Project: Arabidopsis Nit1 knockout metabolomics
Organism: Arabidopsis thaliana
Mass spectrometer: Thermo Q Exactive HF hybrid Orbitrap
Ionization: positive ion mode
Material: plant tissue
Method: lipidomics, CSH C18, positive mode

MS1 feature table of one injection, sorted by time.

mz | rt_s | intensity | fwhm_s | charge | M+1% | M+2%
796.595 | 273 | 2.9e6 | 2 | 1 | 70 | -
216.095 | 273 | 8.9e5 | 14 | - | - | -
403.771 | 273 | 8.3e5 | 5 | - | - | -
752.543 | 273 | 7.5e5 | 2 | - | - | -
806.533 | 273 | 6.4e5 | 3 | - | - | -
445.368 | 273 | 5.5e5 | 5 | - | - | -
778.537 | 274 | 5.3e6 | 3 | 1 | 50 | -
309.243 | 274 | 3.8e6 | 3 | 1 | 21 | -
563.468 | 274 | 3.6e6 | 3 | - | - | -
192.137 | 274 | 2.9e6 | 3 | - | - | -
192.143 | 274 | 1.6e6 | 3 | - | - | -
192.388 | 274 | 1.4e6 | 3 | - | - | -
718.539 | 274 | 9.4e5 | 2 | - | - | -
192.393 | 274 | 7.6e5 | 3 | - | - | -
189.637 | 274 | 2.6e6 | 3 | - | - | -
189.642 | 274 | 1.8e6 | 3 | - | - | -
311.258 | 274 | 2.1e6 | 2 | - | - | -
233.154 | 276 | 3.0e6 | 3 | - | - | -
782.176 | 276 | 2.2e6 | 4 | - | - | -
125.000 | 276 | 2.0e6 | 3 | - | - | -
233.405 | 276 | 1.9e6 | 3 | - | - | -
233.161 | 276 | 1.8e6 | 3 | - | - | -
574.492 | 276 | 1.7e6 | 3 | - | - | -
233.411 | 276 | 9.1e5 | 3 | - | - | -
573.488 | 277 | 3.5e6 | 4 | - | - | -
314.277 | 277 | 1.6e6 | 4 | - | - | -
304.211 | 277 | 2.2e6 | 2 | - | - | -
782.988 | 277 | 1.3e6 | 4 | - | - | -
141.000 | 278 | 3.4e6 | 3 | - | - | -
804.554 | 278 | 3.3e6 | 4 | 1 | 47 | -
937.587 | 278 | 2.8e6 | 4 | 1 | 66 | -
786.530 | 278 | 2.8e6 | 3 | 1 | 47 | -
570.510 | 279 | 3.8e6 | 2 | 1 | 34 | -
750.565 | 279 | 1.6e6 | 2 | - | - | -
891.564 | 279 | 1.6e6 | 4 | - | - | -
964.606 | 279 | 1.5e6 | 2 | - | - | -
826.595 | 279 | 3.3e6 | 3 | 1 | 42 | -
806.533 | 279 | 2.1e6 | 3 | 1 | 48 | -
339.290 | 279 | 1.4e6 | 4 | - | - | -
764.535 | 279 | 5.4e5 | 2 | - | - | -
413.802 | 279 | 2.2e6 | 3 | 2 | 53 | -
963.603 | 279 | 1.2e6 | 5 | - | - | -
198.647 | 280 | 4.7e6 | 3 | - | - | -
198.892 | 280 | 3.4e6 | 3 | - | - | -
777.553 | 280 | 3.0e6 | 4 | 1 | 53 | -
198.898 | 280 | 2.4e6 | 3 | - | - | -
137.369 | 280 | 1.3e6 | 3 | - | - | -
153.872 | 280 | 1.0e6 | 3 | - | - | -
632.526 | 280 | 9.1e5 | 4 | - | - | -
261.222 | 280 | 5.8e5 | 6 | - | - | -
732.518 | 280 | 5.4e5 | 5 | - | - | -
743.486 | 280 | 1.5e6 | 3 | - | - | -
137.373 | 280 | 1.0e6 | 2 | - | - | -
199.143 | 280 | 8.2e5 | 2 | - | - | -
184.629 | 281 | 9.5e5 | 3 | - | - | -
137.620 | 281 | 6.6e5 | 3 | - | - | -
821.589 | 281 | 3.2e6 | 4 | - | - | -
601.520 | 281 | 1.0e6 | 3 | - | - | -
179.139 | 281 | 8.6e5 | 3 | - | - | -
601.425 | 281 | 5.4e5 | 3 | - | - | -
187.062 | 282 | 5.9e5 | 2 | - | - | -
747.563 | 282 | 1.9e6 | 3 | - | - | -
781.560 | 282 | 8.4e5 | 6 | - | - | -
186.135 | 282 | 7.8e5 | 3 | - | - | -
179.143 | 282 | 5.9e5 | 3 | - | - | -
186.140 | 282 | 4.8e5 | 3 | - | - | -
677.603 | 282 | 4.7e5 | 2 | - | - | -
769.501 | 282 | 1.8e6 | 3 | 1 | 37 | -
792.568 | 282 | 1.7e6 | 2 | - | - | -
919.559 | 282 | 1.7e6 | 3 | 1 | 76 | -
790.560 | 282 | 1.5e6 | 3 | 1 | 35 | -
300.145 | 282 | 9.9e5 | 2 | - | - | -
841.577 | 282 | 8.9e5 | 3 | - | - | -
681.473 | 282 | 8.8e5 | 2 | 1 | 49 | -
920.631 | 282 | 8.3e5 | 2 | - | - | -
366.264 | 282 | 7.2e5 | 3 | - | - | -
852.609 | 282 | 6.8e5 | 3 | - | - | -
815.506 | 282 | 6.5e5 | 4 | - | - | -
712.493 | 282 | 5.8e5 | 4 | - | - | -
787.532 | 282 | 5.7e5 | 3 | - | - | -
951.585 | 282 | 5.5e5 | 3 | - | - | -
695.613 | 282 | 4.8e5 | 5 | - | - | -
730.537 | 282 | 4.7e5 | 2 | - | - | -
736.491 | 283 | 1.9e6 | 3 | - | - | -
874.640 | 283 | 8.0e5 | 2 | 1 | 82 | -
178.624 | 284 | 5.2e6 | 3 | 2 | 11 | -
573.488 | 284 | 4.0e6 | 4 | 1 | 32 | -
178.629 | 284 | 3.5e6 | 3 | - | - | -
178.874 | 284 | 2.2e6 | 3 | - | - | -
178.879 | 284 | 1.5e6 | 4 | - | - | -
191.133 | 284 | 1.0e6 | 4 | - | - | -
143.873 | 284 | 9.2e5 | 4 | - | - | -
864.620 | 284 | 9.2e5 | 3 | - | - | -
202.143 | 284 | 9.1e5 | 4 | - | - | -
209.081 | 284 | 7.0e5 | 4 | - | - | -
202.149 | 284 | 6.6e5 | 3 | - | - | -
191.138 | 284 | 6.5e5 | 3 | - | - | -
143.877 | 284 | 6.2e5 | 3 | - | - | -
944.645 | 284 | 5.3e5 | 2 | - | - | -
801.611 | 284 | 5.0e5 | 3 | - | - | -
